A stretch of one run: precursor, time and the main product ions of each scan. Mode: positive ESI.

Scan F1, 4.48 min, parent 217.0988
dominant (above 50% of base peak): 121.034; 131.002; 148.012; 168.824; 173.080; 174.989; 201.092; 206.075; 215.060; 215.104.

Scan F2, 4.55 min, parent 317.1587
major (20-50%): 236.186; 238.064; 241.098; 248.775; 271.142; 277.098; 283.089; 284.058; 315.115. dominant (above 50% of base peak): 315.221.

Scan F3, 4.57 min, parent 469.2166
dominant (above 50% of base peak): 201.137; 207.072; 222.141; 245.150; 283.247; 360.257; 363.197; 385.901; 467.091; 467.217.

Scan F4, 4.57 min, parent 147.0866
dominant (above 50% of base peak): 96.086; 97.090; 98.100; 105.056; 112.991; 114.094; 122.973; 130.006; 131.081; 131.967.

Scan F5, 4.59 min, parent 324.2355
major (20-50%): 263.050; 285.303; 293.179. dominant (above 50% of base peak): 118.038; 160.142; 205.056; 211.135; 229.217; 285.276; 294.089.

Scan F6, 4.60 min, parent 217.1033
minor (5-20%): 128.991; 157.110. major (20-50%): 82.963; 103.055; 153.179; 179.116; 193.016; 195.070; 208.096. dominant (above 50% of base peak): 217.102.

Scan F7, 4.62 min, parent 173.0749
major (20-50%): 132.005. dominant (above 50% of base peak): 102.964; 128.951; 130.010; 145.913; 156.106; 171.101.

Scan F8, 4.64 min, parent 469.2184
dominant (above 50% of base peak): 133.087; 209.128; 249.180; 304.162; 332.976; 381.244; 386.953; 451.318; 467.266; 467.332.

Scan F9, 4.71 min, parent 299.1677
dominant (above 50% of base peak): 118.155; 123.120; 169.010; 179.148; 231.004; 240.239; 256.890; 257.197; 257.251; 275.269.

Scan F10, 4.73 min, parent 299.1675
dominant (above 50% of base peak): 145.126; 149.081; 185.188; 205.906; 208.898; 239.109; 243.216; 257.252; 258.248; 297.234.

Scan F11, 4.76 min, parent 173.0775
major (20-50%): 117.072; 126.950; 130.012; 132.970; 140.110; 150.016; 151.015; 171.062; 171.091. dominant (above 50% of base peak): 173.080.

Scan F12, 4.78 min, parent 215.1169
major (20-50%): 128.982. dominant (above 50% of base peak): 105.062; 114.098; 133.066; 154.094; 174.993; 182.098; 193.991; 209.047.

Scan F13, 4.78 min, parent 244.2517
dominant (above 50% of base peak): 119.089; 135.001; 138.122; 147.127; 199.076; 202.947; 224.097; 226.181; 242.069; 242.181.

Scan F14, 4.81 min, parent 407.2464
dominant (above 50% of base peak): 123.081; 125.100; 210.994; 298.198; 317.181; 362.140; 365.028; 387.243; 389.364; 405.223.

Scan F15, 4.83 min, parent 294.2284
major (20-50%): 109.106; 135.117; 161.136; 171.005; 211.014; 235.129; 248.944; 274.225; 283.240. dominant (above 50% of base peak): 160.137.

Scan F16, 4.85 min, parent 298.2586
minor (5-20%): 123.118; 259.971; 268.263. major (20-50%): 211.060; 239.100; 239.238; 257.252; 261.150; 278.252. dominant (above 50% of base peak): 280.263.

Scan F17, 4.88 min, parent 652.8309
major (20-50%): 277.217; 318.888; 396.215; 423.235; 441.209; 638.547. dominant (above 50% of base peak): 338.268; 339.285; 541.188; 649.303.

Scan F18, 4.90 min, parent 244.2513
major (20-50%): 94.101. dominant (above 50% of base peak): 147.127; 151.010; 160.967; 163.150; 179.188; 186.996; 223.047; 226.253; 240.987.

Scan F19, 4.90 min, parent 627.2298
dominant (above 50% of base peak): 160.069; 171.138; 211.130; 271.155; 319.173; 328.821; 415.253; 420.215; 449.659; 623.918.

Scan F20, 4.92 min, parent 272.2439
minor (5-20%): 153.140; 224.250; 225.150; 232.934; 236.174; 237.221; 256.253. major (20-50%): 193.999; 217.228. dominant (above 50% of base peak): 254.249.

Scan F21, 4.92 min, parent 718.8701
dominant (above 50% of base peak): 171.135; 281.118; 533.301; 546.232; 574.226; 620.310; 699.487; 715.403; 715.621; 716.361.

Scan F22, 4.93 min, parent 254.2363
dominant (above 50% of base peak): 109.104; 111.134; 121.063; 129.123; 185.985; 191.018; 194.008; 195.007; 211.136; 236.254.

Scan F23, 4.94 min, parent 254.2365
dominant (above 50% of base peak): 129.100; 139.078; 155.113; 163.079; 186.029; 194.002; 211.972; 219.023; 234.160; 237.092.

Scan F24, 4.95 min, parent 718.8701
dominant (above 50% of base peak): 245.160; 337.104; 565.173; 584.071; 651.353; 704.105; 715.339; 716.304; 716.415; 716.427.

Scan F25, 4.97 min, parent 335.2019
dominant (above 50% of base peak): 167.073; 229.163; 245.013; 252.274; 277.184; 280.261; 293.860; 316.292; 333.161; 333.203.

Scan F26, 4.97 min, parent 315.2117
dominant (above 50% of base peak): 95.090; 145.035; 198.964; 203.063; 230.910; 248.828; 252.233; 278.189; 279.968; 313.205.

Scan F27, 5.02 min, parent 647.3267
dominant (above 50% of base peak): 211.005; 240.234; 314.168; 315.181; 345.130; 406.941; 443.842; 546.501; 579.837; 645.383.

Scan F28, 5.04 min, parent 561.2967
dominant (above 50% of base peak): 217.043; 231.125; 301.033; 382.227; 402.230; 498.507; 543.166; 558.324; 559.208; 559.332.

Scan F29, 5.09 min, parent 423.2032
major (20-50%): 172.144; 313.213; 376.167; 384.929; 420.241. dominant (above 50% of base peak): 171.143; 213.098; 276.880; 365.724; 421.255.

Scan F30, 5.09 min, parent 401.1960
dominant (above 50% of base peak): 113.059; 142.029; 171.153; 178.802; 270.120; 310.771; 356.152; 357.167; 390.713; 392.142.

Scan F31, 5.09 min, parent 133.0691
major (20-50%): 77.024. dominant (above 50% of base peak): 97.996; 105.074; 113.964; 117.046.

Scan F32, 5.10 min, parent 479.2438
major (20-50%): 139.003; 197.080; 220.974; 292.147; 296.113; 416.994; 443.859; 445.491; 461.329. dominant (above 50% of base peak): 477.322.

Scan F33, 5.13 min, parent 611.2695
dominant (above 50% of base peak): 97.105; 210.116; 214.829; 234.974; 275.032; 299.147; 303.201; 330.954; 352.264; 474.969.

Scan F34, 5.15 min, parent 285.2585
dominant (above 50% of base peak): 125.105; 148.931; 154.141; 156.151; 205.221; 222.109; 225.150; 226.151; 227.104; 268.265.

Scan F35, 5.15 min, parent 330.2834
minor (5-20%): 149.154; 182.143; 211.202; 226.115; 282.284; 287.290; 313.206; 313.296. major (20-50%): 295.279. dominant (above 50% of base peak): 294.279.

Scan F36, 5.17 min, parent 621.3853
dominant (above 50% of base peak): 142.815; 261.179; 341.204; 375.195; 380.246; 491.323; 524.058; 531.927; 619.318; 619.380.

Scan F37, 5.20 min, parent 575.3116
major (20-50%): 145.076; 388.195; 495.982; 527.019. dominant (above 50% of base peak): 227.127; 387.236; 484.404; 526.512; 539.322; 557.331.

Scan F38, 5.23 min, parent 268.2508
major (20-50%): 188.026. dominant (above 50% of base peak): 95.092; 114.049; 135.034; 152.082; 177.021; 199.065; 239.153; 250.227; 250.252.

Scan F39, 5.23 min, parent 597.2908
major (20-50%): 135.004; 175.131; 223.118; 224.121; 263.138; 312.228; 400.476; 419.257; 567.128. dominant (above 50% of base peak): 595.345.

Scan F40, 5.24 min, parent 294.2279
minor (5-20%): 100.079; 107.091; 114.132; 159.079; 160.160; 230.992; 232.154; 265.049; 292.191. dominant (above 50% of base peak): 160.134.

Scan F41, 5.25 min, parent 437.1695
dominant (above 50% of base peak): 113.894; 118.926; 159.989; 217.163; 323.928; 335.917; 351.977; 369.115; 394.114; 400.114.

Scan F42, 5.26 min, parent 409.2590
dominant (above 50% of base peak): 135.043; 232.901; 249.142; 314.154; 347.982; 348.911; 349.982; 369.118; 402.705; 406.941.

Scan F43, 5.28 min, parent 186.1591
major (20-50%): 83.038; 145.004. dominant (above 50% of base peak): 116.956; 119.931; 125.996; 128.953; 128.989; 142.131.

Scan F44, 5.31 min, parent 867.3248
minor (5-20%): 230.124; 247.167; 261.050; 285.105; 337.801; 348.417; 452.939. major (20-50%): 352.395. dominant (above 50% of base peak): 453.166; 454.169.

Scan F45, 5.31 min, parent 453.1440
dominant (above 50% of base peak): 108.092; 169.085; 262.799; 291.195; 319.218; 347.240; 348.160; 391.988; 447.299; 451.271.

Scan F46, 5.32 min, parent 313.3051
major (20-50%): 79.989; 168.069; 183.033; 230.855; 235.880; 268.286; 277.217; 294.283; 311.230. dominant (above 50% of base peak): 268.263.

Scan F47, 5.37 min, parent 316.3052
dominant (above 50% of base peak): 134.904; 149.065; 159.066; 213.981; 236.204; 238.295; 269.263; 282.275; 300.289; 314.329.

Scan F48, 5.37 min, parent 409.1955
dominant (above 50% of base peak): 123.121; 151.080; 227.122; 257.037; 289.906; 316.210; 334.085; 392.224; 407.022; 407.237.

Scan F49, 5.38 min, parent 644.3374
dominant (above 50% of base peak): 94.916; 119.050; 139.075; 199.172; 200.150; 250.139; 344.310; 444.333; 624.659; 633.378.

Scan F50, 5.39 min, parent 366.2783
dominant (above 50% of base peak): 110.976; 135.107; 152.119; 249.202; 253.087; 294.140; 304.165; 313.255; 320.688; 364.191.

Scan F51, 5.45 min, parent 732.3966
major (20-50%): 137.104; 656.951. dominant (above 50% of base peak): 199.170; 225.135; 274.240; 541.091; 556.962; 600.469; 666.364; 729.401.

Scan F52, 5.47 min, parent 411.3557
dominant (above 50% of base peak): 111.121; 213.121; 227.110; 229.916; 300.681; 350.306; 353.012; 370.270; 391.212; 409.221.

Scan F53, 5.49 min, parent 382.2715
major (20-50%): 121.032; 162.052; 215.758; 263.203; 322.280. dominant (above 50% of base peak): 201.086; 291.208; 296.137; 323.281; 380.274.

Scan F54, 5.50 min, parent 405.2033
major (20-50%): 135.006; 223.133; 236.976; 257.143; 283.016; 338.109; 369.964; 382.115; 403.089. dominant (above 50% of base peak): 337.103.

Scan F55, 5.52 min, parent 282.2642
dominant (above 50% of base peak): 117.098; 152.112; 205.196; 222.020; 240.028; 241.210; 249.045; 252.274; 262.197; 279.735.

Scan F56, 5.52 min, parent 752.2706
minor (5-20%): 91.056; 199.096; 321.156; 437.335; 475.742; 604.079; 708.104. major (20-50%): 337.109; 438.200. dominant (above 50% of base peak): 437.195.

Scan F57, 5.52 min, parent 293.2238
minor (5-20%): 221.034. major (20-50%): 102.094; 117.143; 161.135; 231.062; 232.929; 245.026; 271.106. dominant (above 50% of base peak): 160.135; 273.210.

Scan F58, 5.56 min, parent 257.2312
dominant (above 50% of base peak): 99.047; 119.098; 139.111; 158.137; 166.012; 173.161; 216.955; 221.072; 235.118; 239.187.

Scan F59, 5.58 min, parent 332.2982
major (20-50%): 87.957; 278.286; 290.144; 307.158. dominant (above 50% of base peak): 144.891; 249.982; 259.087; 296.294; 314.298; 330.263.

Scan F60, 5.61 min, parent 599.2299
dominant (above 50% of base peak): 142.939; 177.050; 267.149; 312.133; 312.169; 390.084; 419.962; 456.058; 505.016; 578.104.

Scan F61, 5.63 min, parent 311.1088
minor (5-20%): 122.898; 263.077. major (20-50%): 152.935; 240.244; 251.089; 251.166; 295.829; 309.142; 309.215. dominant (above 50% of base peak): 142.940.

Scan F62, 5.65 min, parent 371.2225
major (20-50%): 337.104. dominant (above 50% of base peak): 175.081; 227.129; 237.221; 255.237; 268.263; 308.890; 309.180; 311.126; 329.894.

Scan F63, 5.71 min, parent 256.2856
dominant (above 50% of base peak): 123.121; 166.980; 191.147; 196.968; 197.080; 203.061; 203.190; 209.197; 226.149; 253.740.

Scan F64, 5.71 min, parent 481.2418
dominant (above 50% of base peak): 199.173; 256.069; 323.253; 401.274; 404.942; 415.193; 421.011; 465.262; 479.234; 479.297.

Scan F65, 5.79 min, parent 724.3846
dominant (above 50% of base peak): 163.113; 205.253; 227.203; 287.148; 334.188; 413.265; 619.326; 636.368; 709.927; 722.153.

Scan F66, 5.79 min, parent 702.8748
dominant (above 50% of base peak): 164.082; 269.984; 291.193; 520.140; 589.897; 636.882; 681.403; 682.042; 700.711; 700.940.

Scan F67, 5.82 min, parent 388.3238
major (20-50%): 245.076; 270.247; 296.291; 322.934; 355.203; 371.172; 382.260; 386.368; 386.419. dominant (above 50% of base peak): 269.248.

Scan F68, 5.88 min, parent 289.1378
major (20-50%): 131.000; 144.105. dominant (above 50% of base peak): 98.114; 137.098; 202.039; 233.093; 233.120; 251.110; 273.219; 287.072.

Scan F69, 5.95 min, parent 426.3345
dominant (above 50% of base peak): 93.081; 115.049; 135.004; 222.973; 224.938; 299.162; 308.293; 344.001; 353.207; 357.149.

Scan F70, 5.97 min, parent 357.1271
minor (5-20%): 131.091; 212.097; 269.250; 314.295; 338.339; 339.341; 355.329; 355.371. major (20-50%): 315.190. dominant (above 50% of base peak): 355.152.

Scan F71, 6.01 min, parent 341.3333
dominant (above 50% of base peak): 121.102; 185.894; 240.121; 294.063; 296.295; 296.371; 297.286; 313.088; 318.168; 339.212.

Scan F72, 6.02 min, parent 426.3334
minor (5-20%): 107.089; 131.077; 198.059; 274.278; 319.098; 357.149; 369.311; 391.198. major (20-50%): 307.257. dominant (above 50% of base peak): 322.311.

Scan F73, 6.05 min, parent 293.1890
minor (5-20%): 103.101; 149.097; 155.094; 161.137; 175.150; 184.986; 275.052; 291.118. major (20-50%): 273.219. dominant (above 50% of base peak): 160.136.

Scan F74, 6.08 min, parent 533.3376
dominant (above 50% of base peak): 117.070; 217.138; 227.198; 243.143; 319.155; 357.224; 376.964; 464.015; 487.319; 531.352.

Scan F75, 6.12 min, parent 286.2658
dominant (above 50% of base peak): 82.076; 97.106; 109.885; 175.152; 215.209; 250.115; 259.840; 271.202; 283.268; 284.320.

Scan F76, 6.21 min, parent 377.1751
minor (5-20%): 82.942; 125.021; 279.221; 298.241; 325.128; 335.184; 341.935; 353.197; 375.140. dominant (above 50% of base peak): 297.240.

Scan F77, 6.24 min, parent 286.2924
minor (5-20%): 214.024. major (20-50%): 186.796; 195.150. dominant (above 50% of base peak): 128.979; 149.138; 153.133; 187.123; 257.789; 265.213; 266.244.

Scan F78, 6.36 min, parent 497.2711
major (20-50%): 311.303; 365.126; 403.157; 407.146; 419.236; 458.939; 481.213; 482.890. dominant (above 50% of base peak): 428.367; 495.275.

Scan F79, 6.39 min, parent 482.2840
major (20-50%): 225.156; 239.152; 244.166; 259.146; 283.294; 325.215; 371.197; 408.673; 479.172. dominant (above 50% of base peak): 283.265.

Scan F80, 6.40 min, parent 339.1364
dominant (above 50% of base peak): 98.990; 121.072; 127.054; 142.937; 200.070; 301.150; 304.092; 324.320; 337.107; 337.193.

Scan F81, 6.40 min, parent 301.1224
major (20-50%): 123.115; 158.116; 204.127; 218.231; 221.228; 258.253; 261.172. dominant (above 50% of base peak): 143.116; 172.114; 245.078.

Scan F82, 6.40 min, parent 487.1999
dominant (above 50% of base peak): 142.940; 227.121; 297.208; 315.782; 385.205; 401.174; 407.347; 429.241; 444.198; 449.262.

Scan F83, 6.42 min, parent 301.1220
dominant (above 50% of base peak): 96.949; 129.058; 163.144; 185.049; 214.161; 245.069; 245.103; 259.169; 260.163; 263.005.

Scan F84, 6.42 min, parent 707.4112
dominant (above 50% of base peak): 227.199; 592.988; 670.373; 677.010; 697.874; 704.372; 704.445; 704.730; 705.394; 705.451.

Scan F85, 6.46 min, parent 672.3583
major (20-50%): 265.191; 453.117; 520.966; 625.914; 649.922; 670.208; 670.839. dominant (above 50% of base peak): 255.228; 669.158; 669.430.

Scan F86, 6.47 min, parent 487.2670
minor (5-20%): 197.137; 298.064; 381.015. major (20-50%): 122.850; 239.152; 377.295; 408.341; 435.240. dominant (above 50% of base peak): 407.338; 485.291.

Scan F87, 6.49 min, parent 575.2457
dominant (above 50% of base peak): 142.935; 226.893; 266.957; 302.135; 364.252; 399.708; 421.211; 427.474; 523.294; 573.335.

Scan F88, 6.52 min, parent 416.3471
minor (5-20%): 109.103; 112.055; 168.898; 370.764; 373.147; 399.406; 414.208. major (20-50%): 284.275; 297.278. dominant (above 50% of base peak): 283.261.

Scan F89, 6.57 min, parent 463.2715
dominant (above 50% of base peak): 129.058; 155.095; 171.002; 211.115; 269.875; 321.969; 348.150; 438.281; 460.741; 461.082.

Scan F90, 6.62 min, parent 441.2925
major (20-50%): 124.837; 131.007; 151.014; 227.129; 253.153; 291.229; 438.357. dominant (above 50% of base peak): 315.179; 416.205; 439.359.

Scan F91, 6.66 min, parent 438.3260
dominant (above 50% of base peak): 114.096; 132.104; 147.120; 209.119; 221.143; 279.139; 366.673; 394.211; 434.482; 436.297.

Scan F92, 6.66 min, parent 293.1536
minor (5-20%): 140.107; 159.885; 257.229; 275.240. major (20-50%): 91.942; 161.139; 162.148; 181.044; 273.225. dominant (above 50% of base peak): 160.135.

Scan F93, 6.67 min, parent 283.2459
dominant (above 50% of base peak): 135.119; 156.156; 177.161; 187.173; 223.112; 240.129; 259.003; 265.250; 267.201; 281.138.

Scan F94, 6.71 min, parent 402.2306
dominant (above 50% of base peak): 129.987; 171.147; 188.105; 283.262; 296.315; 357.227; 379.238; 399.304; 400.027; 400.301.

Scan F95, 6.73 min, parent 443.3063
dominant (above 50% of base peak): 143.071; 198.117; 223.133; 310.269; 322.201; 323.297; 385.180; 409.242; 437.714; 441.423.

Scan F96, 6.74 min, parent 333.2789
major (20-50%): 284.001. dominant (above 50% of base peak): 151.101; 182.079; 240.271; 271.984; 275.183; 280.760; 331.142; 331.207; 331.269.

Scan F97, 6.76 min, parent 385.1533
dominant (above 50% of base peak): 210.052; 235.779; 283.263; 289.107; 321.655; 339.849; 342.215; 351.817; 361.191; 374.229.

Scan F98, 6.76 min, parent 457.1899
major (20-50%): 142.937; 211.149; 224.967; 273.954; 297.264; 362.247; 386.179; 399.192; 405.198. dominant (above 50% of base peak): 222.969.

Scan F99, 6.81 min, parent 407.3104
dominant (above 50% of base peak): 133.088; 177.115; 213.231; 221.148; 239.149; 240.147; 257.241; 358.145; 369.230; 387.972.

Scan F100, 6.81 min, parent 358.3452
major (20-50%): 150.821; 258.945; 297.237; 310.876; 311.090; 311.318; 340.352; 341.215; 355.281. dominant (above 50% of base peak): 356.281.

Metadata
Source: Homo sapiens
Mass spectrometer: maXis
Study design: Skin swabs from many body sites of two healthy volunteers were analysed by LC-MS/MS to map the molecular composition of the skin surface in 3D. Beauty products used by the subjects and blanks are also included.
This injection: method: electrospray ionization (positive), C18 reverse phase, maXis Impact; clinical group: healthy; extract: ethanol-water (1:1); material: skin swab
Project: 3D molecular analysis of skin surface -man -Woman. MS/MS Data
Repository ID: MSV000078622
